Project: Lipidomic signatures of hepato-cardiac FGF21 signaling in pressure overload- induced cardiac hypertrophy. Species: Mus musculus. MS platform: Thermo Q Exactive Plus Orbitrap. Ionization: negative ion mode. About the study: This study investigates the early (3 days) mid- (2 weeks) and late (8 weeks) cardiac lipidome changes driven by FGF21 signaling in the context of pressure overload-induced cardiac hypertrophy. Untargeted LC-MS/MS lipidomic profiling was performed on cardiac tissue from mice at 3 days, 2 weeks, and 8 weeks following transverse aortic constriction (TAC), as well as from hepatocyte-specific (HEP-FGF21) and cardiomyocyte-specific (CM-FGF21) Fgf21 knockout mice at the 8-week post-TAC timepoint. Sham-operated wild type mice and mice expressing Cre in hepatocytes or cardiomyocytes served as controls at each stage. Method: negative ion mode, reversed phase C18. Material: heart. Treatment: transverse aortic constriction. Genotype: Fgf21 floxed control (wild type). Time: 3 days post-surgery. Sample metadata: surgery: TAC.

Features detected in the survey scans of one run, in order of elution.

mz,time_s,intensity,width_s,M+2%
726.4939,933,8.4e4,4,-
833.4754,935,1.3e5,4,-
232.9618,935,1.2e5,3,-
831.4593,935,9.7e4,4,-
946.7876,935,1.5e5,4,-
749.9970,935,1.3e5,7,-
455.0141,936,7.9e4,22,-
749.4952,937,1.8e5,6,-
1437.9812,939,1.9e5,7,42
1411.9665,939,9.7e4,5,35
473.0052,939,6.6e4,5,-
200.1185,939,7.3e4,92,-
1198.8801,941,1.3e5,7,40
762.5037,941,6.7e4,5,-
1224.8949,941,9.7e4,7,-
862.6856,942,6.6e4,4,-
222.8839,943,2.4e5,5,-
1225.8987,943,6.7e4,7,-
218.9880,944,1.2e5,14,-
212.9973,944,6.5e4,11,-
154.9913,945,6.1e4,33,-
1407.9711,946,1.1e5,6,-
1242.9048,946,7.8e4,6,-
262.9951,946,6.1e4,47,-
222.9994,947,7.4e4,16,-
1457.9842,948,1.7e5,6,44
712.4876,948,6.6e4,7,-
739.5068,950,1.0e5,12,-
473.2829,950,9.6e4,10,-
1484.0012,952,1.4e5,10,44
222.8838,953,2.1e5,4,-
1413.9818,956,7.1e4,7,-
1439.9974,957,1.2e5,8,-
948.8043,957,1.1e5,3,-
1466.0126,958,2.5e5,7,52
1100.8278,958,1.1e5,8,30
738.5035,959,2.0e5,6,-
724.4875,959,1.1e5,4,-
194.9050,959,8.9e4,5,-
1189.8704,959,8.4e4,3,-
